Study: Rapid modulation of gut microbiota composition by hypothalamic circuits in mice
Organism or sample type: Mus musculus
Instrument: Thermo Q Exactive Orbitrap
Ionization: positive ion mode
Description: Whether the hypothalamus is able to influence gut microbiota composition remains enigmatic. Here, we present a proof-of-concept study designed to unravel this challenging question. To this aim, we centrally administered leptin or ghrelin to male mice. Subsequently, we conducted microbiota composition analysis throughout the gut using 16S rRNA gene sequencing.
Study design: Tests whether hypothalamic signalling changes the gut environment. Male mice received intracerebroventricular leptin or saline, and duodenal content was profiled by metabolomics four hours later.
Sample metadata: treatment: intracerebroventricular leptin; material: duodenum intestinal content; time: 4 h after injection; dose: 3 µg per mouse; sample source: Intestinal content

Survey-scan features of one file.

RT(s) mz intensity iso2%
651 274.8729 1.8e5 -
651 119.0832 1.6e5 -
651 106.9505 1.3e5 -
651 796.6120 8.7e4 -
651 358.8341 7.3e4 -
651 204.0864 6.7e4 -
654 116.1070 1.4e6 -
654 79.9859 3.7e5 -
654 103.0865 3.3e5 -
654 79.9845 3.2e5 -
654 130.1227 2.4e5 -
654 63.0573 2.2e5 -
654 128.1070 2.0e5 -
654 234.1486 2.0e5 -
654 79.9952 1.7e5 -
654 160.1332 1.5e5 -
654 184.1332 1.1e5 -
654 233.0783 9.5e4 -
654 148.0602 9.0e4 -
654 201.1231 6.1e4 -
654 80.0028 5.8e4 -
654 444.2445 5.0e4 -
657 137.0457 1.3e6 -
657 520.5086 7.1e5 -
657 121.0640 2.2e5 -
657 129.0658 1.2e5 -
657 131.1179 9.3e4 -
657 220.1329 8.4e4 -
657 408.3104 8.1e4 -
657 506.4922 6.8e4 -
657 156.1018 6.6e4 -
657 196.0968 6.2e4 -
657 205.0970 6.0e4 -
657 300.2890 5.8e4 -
657 164.1067 5.4e4 -
661 141.0658 1.2e6 -
661 148.0037 1.1e6 -
661 105.0422 5.3e5 -
661 150.0760 5.0e5 -
661 157.0971 4.0e5 -
661 185.9597 3.4e5 -
661 284.1601 3.2e5 -
661 118.0820 2.9e5 -
661 413.2024 2.6e5 -
661 146.1651 2.4e5 -
661 143.0812 1.9e5 -
661 160.0757 1.4e5 -
661 206.1173 1.3e5 -
661 164.0918 1.3e5 -
661 149.0596 8.4e4 -
661 85.0671 7.6e4 -
661 172.0966 7.3e4 -
661 114.1277 6.7e4 -
664 128.0706 7.9e5 -
664 132.1066 7.1e5 -
664 138.1156 4.0e5 -
664 114.0550 3.3e5 -
664 432.2448 3.1e5 -
664 347.1918 3.0e5 -
664 92.1102 2.6e5 -
664 147.0763 2.3e5 -
664 98.0600 2.1e5 -
664 77.0912 2.1e5 -
664 116.0661 1.7e5 -
664 157.1084 1.5e5 -
664 143.1179 1.4e5 -
664 112.0757 1.3e5 -
664 146.1173 1.3e5 -
664 182.1174 1.2e5 -
664 125.1074 1.2e5 -
664 123.0996 9.7e4 -
664 118.0652 9.6e4 -
664 502.4981 9.0e4 -
664 485.2709 7.3e4 -
664 377.2021 7.1e4 -
664 372.3099 7.1e4 -
664 126.0661 7.1e4 -
664 81.0252 6.8e4 -
664 116.0372 6.7e4 -
664 196.1332 6.2e4 -
664 282.2787 6.2e4 -
667 245.1857 1.0e6 -
667 117.0658 5.1e5 -
667 333.1762 4.1e5 -
667 152.0221 3.4e5 -
667 215.1388 3.0e5 -
667 388.2186 2.2e5 -
667 188.1029 2.2e5 -
667 342.1654 2.1e5 -
667 371.1324 1.9e5 -
667 276.1550 1.6e5 -
667 306.1657 1.4e5 -
667 144.0807 1.2e5 -
667 141.1022 1.1e5 -
670 102.0550 1.6e6 -
670 217.1182 1.5e6 -
670 90.0596 7.2e5 -
670 90.0501 6.1e5 -
670 314.1706 4.9e5 -
670 93.0587 2.7e5 -
670 107.0654 2.3e5 -
670 78.0671 1.4e5 -
670 105.0697 1.3e5 -
670 418.2288 1.1e5 -
670 502.2614 8.8e4 -
673 239.1023 5.6e5 -
673 132.0934 4.9e5 -
673 132.0612 3.7e5 -
673 134.1085 2.0e5 -
673 124.0727 1.7e5 -
673 198.0430 1.7e5 -
673 117.0766 8.8e4 -
677 264.1427 1.4e6 -
677 72.0552 1.2e6 -
677 87.0785 1.1e6 -
677 115.0502 2.9e5 -
677 120.1019 2.1e5 -
677 104.0528 1.5e5 -
677 119.0922 1.2e5 -
677 119.0161 1.2e5 -
680 67.0418 5.3e5 -
680 175.1072 4.5e5 -
680 110.0600 1.8e5 -
680 344.1922 1.5e5 -
680 374.2027 1.2e5 -
683 407.2283 1.5e6 -
683 88.0757 6.7e5 -
683 83.0578 5.3e5 -
683 148.0424 5.0e5 -
683 111.0917 5.0e5 -
683 88.1121 4.5e5 -
683 160.0967 2.7e5 -
683 91.0612 2.6e5 -
683 245.1352 2.2e5 -
683 142.0862 2.0e5 -
683 61.0286 2.0e5 -
683 127.0865 1.9e5 -
683 80.0495 1.7e5 -
683 103.0542 1.5e5 -
683 317.1816 1.2e5 -
683 158.0678 1.2e5 -
683 197.0007 1.1e5 -
683 195.1226 1.1e5 -
683 75.0564 9.3e4 -
686 70.0652 1.3e6 -
686 122.0963 1.3e6 -
686 144.9821 1.0e6 -
686 132.0965 7.5e5 -
686 152.0540 5.6e5 -
686 146.9803 4.9e5 -
686 203.1389 4.5e5 -
686 182.9851 4.2e5 -
686 204.1341 4.0e5 -
686 158.1175 3.5e5 -
686 129.1047 3.5e5 -
686 83.0639 3.0e5 -
686 144.0807 2.6e5 -
686 125.0710 2.6e5 -
686 121.0810 2.3e5 -
686 113.0709 2.3e5 -
686 118.0905 1.7e5 -
686 215.1388 1.7e5 -
686 112.0757 1.6e5 -
686 143.0815 1.5e5 -
686 125.1073 1.4e5 -
686 106.0685 1.4e5 -
686 182.0302 9.4e4 -
686 75.0756 8.9e4 -
686 153.0658 8.5e4 -
689 118.0611 1.5e6 -
689 111.0440 9.3e5 -
689 133.0317 7.9e5 -
689 132.1071 5.3e5 -
689 188.1280 4.4e5 -
689 84.0444 3.9e5 -
689 116.0749 2.5e5 -
689 122.0270 2.0e5 -
689 154.0859 6.2e4 -
692 122.0713 9.8e5 -
692 182.1175 3.5e5 -
692 144.0477 3.2e5 -
692 156.9637 1.8e5 -
692 269.1131 1.7e5 -
692 217.1046 1.3e5 -
696 240.9669 1.6e6 -
696 308.9541 1.5e6 -
696 510.0116 1.2e6 -
696 106.0393 1.1e6 -
696 104.9924 1.1e6 -
696 444.9292 1.0e6 -
696 577.9987 8.1e5 -
696 580.9039 5.9e5 -
696 105.0709 3.9e5 -
696 648.8906 3.2e5 -
696 82.0264 3.0e5 -
696 202.0060 2.9e5 -
696 90.9998 2.7e5 -
696 668.8692 2.7e5 -
696 716.8770 2.1e5 -
696 90.9803 1.6e5 -
